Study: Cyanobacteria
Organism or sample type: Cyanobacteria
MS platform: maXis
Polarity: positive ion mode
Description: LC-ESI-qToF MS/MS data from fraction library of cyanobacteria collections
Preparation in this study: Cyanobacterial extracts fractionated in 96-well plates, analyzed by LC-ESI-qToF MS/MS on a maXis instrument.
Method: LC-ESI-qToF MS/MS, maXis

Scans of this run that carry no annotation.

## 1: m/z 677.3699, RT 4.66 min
95.0886 38
185.0531 36
275.1424 32
281.2072 27
289.1526 22
295.1912 26
307.1555 29
315.1896 23
320.9744 26
332.2832 25
343.1939 25
345.2360 33
347.0853 46
359.2470 25
360.8861 24
388.9289 22
395.6580 28
405.1914 26
415.2218 25
421.1928 41
465.3848 22
489.7311 25
501.0717 24
508.1717 22
508.2434 23
515.3184 168
516.3216 40
517.3069 26
531.2244 28
539.2086 33
584.6822 26
619.3512 29
631.2911 24
633.6887 26
669.7094 24
677.3710 999

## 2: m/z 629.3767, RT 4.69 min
107.0901 27
123.0816 30
157.0217 191
157.0916 25
179.0831 28
180.9390 34
182.1351 28
183.1518 35
185.0139 37
195.0591 27
213.0866 26
221.0921 30
265.1067 27
273.1353 27
289.1423 27
294.1354 25
313.1562 27
332.1541 29
335.1263 26
336.1765 30
336.6875 28
337.1738 999
338.1772 266
339.1793 48
345.2210 30
359.2166 45
368.2202 26
439.3572 31
469.2224 29
509.2487 45
531.2562 26
550.2641 26
570.2903 32
609.3658 35
610.3370 34
623.2404 31

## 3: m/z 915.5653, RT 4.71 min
62.9919 18
112.0609 20
141.0704 16
151.0051 93
152.0082 17
153.0739 17
169.0133 32
210.1364 17
222.1825 20
230.0415 19
313.1383 47
314.1573 22
331.1572 999
331.2274 18
332.1594 258
333.1581 68
335.1473 27
337.1370 16
337.1683 39
338.2964 16
349.1677 122
350.1729 40
372.1901 31
391.0906 16
445.2593 17
492.6821 18
508.2567 18
567.2430 16
619.3015 17
623.3596 627
624.3641 311
625.3615 85
625.4695 26
626.3667 20
627.5409 26
735.5433 24

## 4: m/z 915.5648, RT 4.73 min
67.0894 12
145.1012 12
151.0058 89
152.0206 13
169.0127 30
169.0326 10
170.0176 10
171.0062 13
187.0293 21
245.7885 10
288.1891 10
313.1475 27
330.9569 11
331.1568 999
331.2161 11
332.1612 154
333.1600 26
335.1433 29
337.1707 12
349.1669 99
350.1693 24
351.1656 13
352.1714 11
372.1818 12
547.2342 11
581.3234 11
622.3619 11
623.3596 694
624.3651 285
625.3638 84
626.1014 10
626.3681 21
627.3569 25
677.3702 11
749.4114 11
897.3760 11

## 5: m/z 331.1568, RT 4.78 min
95.0888 108
144.9959 108
151.0048 222
152.0147 82
163.0166 113
166.1239 79
169.0138 84
177.1047 93
178.0596 115
179.1235 90
179.1741 81
181.1082 77
181.9824 77
183.0741 75
183.1172 91
191.0689 170
201.0846 140
203.0651 82
205.0838 79
207.1039 104
231.0362 102
243.1002 120
250.8477 93
272.1205 75
272.1796 75
272.9025 82
275.2000 97
283.0665 93
290.1084 79
293.2117 95
305.2336 91
313.1391 120
329.0911 77
329.1163 113
329.1642 145
331.1562 999

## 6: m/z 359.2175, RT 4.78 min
105.0691 80
146.9606 54
203.1380 67
205.1579 54
209.0390 70
256.2385 60
261.1169 62
261.1427 79
265.2434 52
309.0427 64
331.1456 51
339.1690 58
341.1748 77
357.1408 65
357.2073 109
357.2335 71
359.2180 999

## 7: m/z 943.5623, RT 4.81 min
197.0185 75
281.1241 77
289.1023 65
331.1527 178
337.0242 67
337.1726 999
338.1758 150
346.9842 63
347.2215 70
349.1602 68
357.1491 140
357.7852 98
358.1508 115
378.1520 68
441.0869 70
494.2038 68
497.2305 68
517.3257 77
517.3620 77
518.3494 62
567.2014 70
576.2625 67
595.1634 63
618.4063 68
631.3670 72
646.3307 72
647.3440 90
648.3944 70
649.3533 145
651.3575 484
652.3577 193
653.2409 85
653.3625 102
655.3899 87
873.4330 70
902.2604 62

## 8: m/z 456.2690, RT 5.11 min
111.0435 58
133.0849 60
144.0720 63
145.0651 50
155.0971 56
165.0877 51
166.0851 54
177.1127 50
188.1034 89
193.0850 56
199.1303 61
209.1192 54
225.0488 48
273.1289 59
277.2179 49
278.2379 49
324.8012 61
326.2124 54
335.1119 48
359.1338 49
384.1706 54
386.8631 60
389.2152 57
389.7103 105
421.6913 54
423.6964 69
423.7742 47
426.1581 50
445.2787 99
445.7762 81
446.2730 49
453.2071 77
453.7888 48
454.2359 55
454.2898 70
456.2674 999

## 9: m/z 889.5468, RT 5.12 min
147.0786 63
160.1221 80
266.1676 67
273.1815 55
313.2762 83
337.1846 57
416.0009 61
418.2407 57
418.8677 67
451.0529 55
469.1752 54
563.2164 54
595.2430 102
595.3131 63
601.2614 52
635.1526 54
651.0927 61
666.2783 55
706.3290 55
756.9160 58
766.4518 60
767.1903 67
794.6655 69
795.8610 55
821.7336 60
823.2920 55
823.8232 57
829.2878 75
857.4415 55
871.2627 57
871.5095 66
885.5920 95
886.5928 55
887.6476 41
889.5495 999

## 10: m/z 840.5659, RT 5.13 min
121.0629 193
133.0889 235
143.0847 198
147.0810 230
165.0874 331
177.1071 170
199.1387 203
226.9532 253
227.1047 230
233.1845 253
234.1898 216
243.0781 239
277.2144 378
278.2201 203
339.1427 193
402.3091 212
422.1206 170
432.1159 170
462.2685 170
485.2313 239
546.2844 175
581.3614 203
583.2489 189
651.3969 180
659.3505 193
674.2394 184
704.9703 230
707.8851 189
710.2647 175
753.3008 198
767.8796 184
782.4812 198
786.4056 198
823.5417 336
834.8338 180
840.5615 999

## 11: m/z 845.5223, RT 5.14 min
139.1014 17
150.0969 19
188.1065 26
223.0888 18
230.1084 24
233.1851 21
277.2101 19
327.0007 17
361.9916 17
367.9766 21
382.1804 22
402.2460 19
426.1260 19
468.2410 18
520.0231 33
535.9885 17
579.2708 17
590.3325 18
601.2611 18
604.2587 22
607.1487 19
634.2010 17
648.3284 18
655.0759 17
717.5410 20
767.4949 34
779.2012 22
825.5883 28
834.0074 24
841.5728 19
842.1917 21
842.5662 43
842.6116 34
842.7346 20
843.5068 29
845.5240 999

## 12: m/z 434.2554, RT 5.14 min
111.0437 37
117.0370 37
121.0671 49
133.0811 59
140.0655 36
166.0931 37
193.1241 36
210.1195 50
212.7589 40
281.1609 39
281.2711 37
283.0832 42
297.1648 36
303.1404 44
326.2656 69
332.1460 40
332.1859 38
345.1848 40
355.2337 40
363.0906 35
364.0888 45
367.1981 72
392.1421 35
396.2291 42
400.0575 46
413.2965 53
414.3105 36
419.2198 36
423.2608 40
423.7627 46
431.2465 40
431.7485 40
431.7780 72
432.2570 56
432.7410 47
434.2562 999

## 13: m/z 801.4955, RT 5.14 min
242.1144 34
321.0392 34
356.9351 34
371.1102 37
409.1694 47
424.1357 38
429.2542 44
435.2045 38
500.1241 31
524.2709 34
529.3004 34
561.1693 33
563.0757 34
581.6936 32
601.2554 39
609.0776 32
618.3522 35
619.2384 32
619.8824 33
637.3728 35
647.4722 39
653.2687 42
682.4830 46
695.0663 32
707.1928 38
710.2554 32
720.1664 32
737.2787 41
744.3482 33
781.5253 33
788.3394 34
790.9122 41
797.5218 66
797.5339 58
798.5467 36
801.4971 999

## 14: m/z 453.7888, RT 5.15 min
133.0926 392
177.1127 369
218.0960 307
221.1370 346
227.1171 346
232.1297 500
233.1788 315
238.1634 369
243.0847 400
243.9544 400
299.0961 476
304.1913 392
326.2058 361
329.0843 384
333.0934 315
363.3145 469
366.2628 446
377.1659 361
389.2138 807
389.7204 761
390.2457 353
402.1542 484
409.2701 346
410.1685 392
418.2658 323
430.1702 323
435.2543 330
439.1955 546
445.2742 999
445.7980 369
453.7871 538

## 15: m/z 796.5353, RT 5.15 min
121.0609 54
133.0885 146
165.0943 61
166.1060 57
174.0271 61
175.0921 86
178.1206 69
195.0651 63
219.0759 75
233.1871 109
234.2030 61
247.1418 61
251.1568 68
277.2118 211
285.1364 68
302.0844 55
338.1946 97
350.8844 57
383.7422 69
407.1468 55
439.1830 68
442.1201 54
453.1316 55
493.2709 58
521.1947 69
604.4006 58
617.2144 57
619.7833 60
642.2158 66
721.5291 83
745.3802 55
779.5087 66
792.4746 55
792.5587 61
793.4280 58
796.5405 999

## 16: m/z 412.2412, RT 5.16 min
104.0596 70
105.0691 47
109.0976 46
119.0481 39
124.1263 73
145.0630 50
165.1019 45
185.0723 55
188.1010 65
199.0267 44
233.1856 46
248.1127 40
264.0777 61
267.0910 53
279.1155 42
283.1669 58
284.2094 48
292.1799 42
345.1860 88
351.1267 44
360.1611 44
364.6890 51
367.2477 60
387.1947 42
397.3152 51
401.7391 50
402.2659 44
409.2259 100
409.7309 124
410.2350 43
410.3498 58
410.7343 40
412.2442 999

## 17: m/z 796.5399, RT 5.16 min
55.9916 53
119.0415 53
121.0676 76
131.0659 76
133.0811 104
147.0812 56
163.0826 59
165.0907 75
175.0947 63
221.1577 61
233.1890 212
234.1939 111
235.0651 71
277.2144 105
304.2295 67
309.2001 76
379.0080 60
402.2459 60
411.9803 68
426.7465 60
490.1637 60
505.2514 57
519.0748 60
580.2303 57
584.3511 55
594.9499 55
604.7773 56
661.9351 57
676.0505 61
706.8963 67
712.6655 57
739.7883 71
753.1818 55
781.5474 57
783.8416 55
796.5422 999

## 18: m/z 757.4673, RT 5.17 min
119.0828 38
140.1432 35
206.9779 33
227.1381 32
246.1103 26
266.2005 27
274.1269 33
277.2115 29
281.1476 31
345.9025 26
370.1637 43
375.1855 31
378.9963 33
381.2583 38
403.2485 30
405.9388 28
417.2162 41
442.2958 34
455.1462 32
464.1069 28
492.0736 35
538.1193 29
601.2651 33
601.3217 33
614.5914 54
615.1984 32
620.3333 29
636.7498 31
656.5641 27
677.3605 29
753.5261 32
753.5861 29
754.3980 27
754.5370 33
755.1659 38
757.4701 999

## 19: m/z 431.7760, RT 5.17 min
95.0519 194
106.0512 232
133.0834 350
147.0764 207
152.1030 185
166.0917 240
177.0252 223
177.0994 198
188.1064 223
210.1224 198
216.9042 270
221.1399 228
226.9491 190
232.1235 232
233.1861 548
262.1503 202
277.2146 485
280.2650 346
294.9421 215
313.0372 207
313.1358 194
326.2672 999
326.7141 316
367.2014 392
376.2734 240
377.1813 190
393.1724 261
407.2190 215
409.2257 211
409.6606 228
413.2336 219
413.2980 362
414.3035 278
423.2600 190
423.7636 333

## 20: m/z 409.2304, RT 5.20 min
133.1108 100
145.0580 94
147.0762 96
156.0706 100
179.9633 111
185.1290 100
188.1008 119
201.0928 119
209.1164 87
240.1052 132
241.1519 104
243.1253 123
247.2103 94
263.1274 89
281.1072 111
287.1392 100
293.0955 89
306.1468 130
309.0982 102
315.1745 102
317.1705 115
331.1620 94
335.2104 102
340.9086 106
345.1696 94
345.1992 87
349.1450 104
357.2017 104
361.1964 102
366.1420 125
369.1568 128
372.1764 96
404.6641 108
405.2088 98
409.2304 999

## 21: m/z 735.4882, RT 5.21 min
121.0629 192
131.0703 149
133.0852 247
149.0913 125
175.0935 114
177.1072 105
187.1220 109
193.1210 92
201.0956 101
217.1707 96
219.1237 127
221.1378 269
233.1899 236
255.0797 107
259.1956 114
260.2167 94
265.1625 186
277.2145 291
279.1550 103
285.3375 98
303.2300 168
309.1918 164
315.1956 111
365.2689 98
371.1096 103
380.2406 92
397.2461 181
398.7958 103
402.2253 101
409.2900 92
415.3719 98
441.2787 199
471.3463 103
571.2988 105
623.3813 101
735.4876 999

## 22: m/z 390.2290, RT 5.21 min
91.0489 44
133.0878 97
134.0885 50
142.8491 75
149.0232 42
168.1100 61
177.1097 44
195.1259 49
199.0882 42
199.1078 45
224.1569 47
243.1432 44
272.1562 49
310.9695 45
313.1670 47
315.1849 46
321.6987 52
331.1776 50
338.1611 52
342.2838 57
343.1608 58
356.0589 50
365.7040 46
371.2131 44
372.1340 59
387.2165 156
387.7220 138
387.7797 64
388.2298 57
388.3090 43
388.7249 50
390.2289 999

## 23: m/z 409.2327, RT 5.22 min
95.0847 351
121.0016 421
133.0828 461
145.0148 421
150.1332 414
156.0755 398
171.0590 507
174.0741 414
177.1097 632
183.1008 429
188.0625 343
199.0891 749
206.9833 484
209.1174 429
216.1746 359
232.0656 429
233.0694 453
259.0782 390
261.1519 414
273.1289 421
274.1002 382
276.1073 359
287.1357 367
288.1349 343
293.1703 375
303.1402 359
308.2798 390
331.1786 343
332.1780 390
353.2440 375
372.1801 351
378.1864 351
405.2247 359
407.1873 734
409.2308 999

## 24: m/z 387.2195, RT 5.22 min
121.0631 153
123.0573 158
124.0817 176
130.0424 132
141.0492 222
155.0676 115
161.0149 135
184.0257 121
186.0101 144
196.0779 130
233.0763 115
233.1097 144
240.9818 150
255.1210 141
271.1523 147
273.1256 121
277.1016 141
282.9454 130
289.1425 118
298.1772 118
304.1162 115
308.8987 127
308.9756 127
321.1171 147
329.0802 115
353.1692 124
365.1409 124
365.2094 161
365.7140 138
372.2069 161
376.1802 153
380.2794 115
385.2811 190
387.2213 999

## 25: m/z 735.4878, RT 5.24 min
118.0662 54
121.0636 57
127.0480 54
131.0705 75
133.0837 294
147.0790 66
163.1053 111
165.0864 71
175.0996 92
177.1103 227
209.1204 62
219.1183 91
221.1403 81
233.1862 159
259.2026 136
265.1637 165
275.2416 62
277.2124 246
278.2209 179
309.1884 74
313.2681 95
321.2333 65
322.2417 86
353.2144 71
361.2040 62
365.2562 57
411.3113 63
441.2815 67
485.2946 132
545.8987 55
575.6984 57
623.3661 73
647.4442 81
669.4055 58
731.4090 56
735.4871 999

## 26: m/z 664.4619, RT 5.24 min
123.0684 50
133.0894 90
135.1109 46
141.0540 37
153.0593 48
156.0756 41
163.1130 70
165.0886 37
211.1273 39
212.1147 43
221.1279 38
233.1897 64
234.1884 46
259.1328 46
265.1551 38
271.1492 51
277.2099 79
278.2248 38
309.1804 38
321.0352 43
376.2036 66
386.0104 38
401.1326 42
407.1704 53
493.3012 39
540.1938 38
557.2950 37
564.0862 37
567.2341 39
573.3227 38
585.3903 43
624.2302 40
629.2878 38
647.4271 269
648.4365 49
664.4604 999

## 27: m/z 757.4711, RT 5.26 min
233.1903 5
234.1933 6
753.5119 12
753.5832 5
754.5175 14
755.5178 5
757.4710 999

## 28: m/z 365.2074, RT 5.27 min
101.0244 88
106.0527 80
117.0370 55
118.0577 60
121.0653 60
126.0227 64
137.0340 62
143.0920 61
153.0665 78
159.1341 68
160.1148 61
161.0656 72
177.1232 60
183.0767 55
193.0327 60
201.1127 65
219.2054 70
229.0377 54
233.0627 64
245.1058 60
253.1351 55
260.2042 53
262.1180 72
265.0747 65
272.0646 74
273.1358 87
283.1299 54
287.1327 61
291.8363 72
296.0026 51
319.0415 64
343.1939 74
343.6906 81
363.1613 77
363.2166 102
365.2092 999

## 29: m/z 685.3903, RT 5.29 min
141.0895 41
185.0938 36
188.1472 42
195.0343 30
200.9546 32
239.2425 32
246.0133 42
253.0969 31
259.2015 32
267.1558 32
278.9357 32
307.2290 32
314.2792 31
321.2314 37
330.6528 32
332.1637 33
362.1010 32
365.0840 30
365.7042 35
377.2080 30
384.8694 32
400.1526 37
404.8965 30
437.8571 33
491.2787 33
523.2590 33
561.2347 35
571.6083 31
601.2186 37
625.3347 31
647.3347 32
653.0035 33
678.3237 31
681.4708 30
683.8816 49
685.3896 999

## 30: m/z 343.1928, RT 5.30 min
133.0833 64
138.0633 88
140.0865 56
145.0317 69
160.1348 46
190.0439 50
205.0323 56
205.0893 46
207.0550 54
212.9997 73
218.1017 92
232.9337 48
233.0693 46
240.1084 66
243.1186 50
244.9281 46
310.1910 58
322.1739 76
327.1443 46
337.2287 89
341.1938 44
343.1927 999
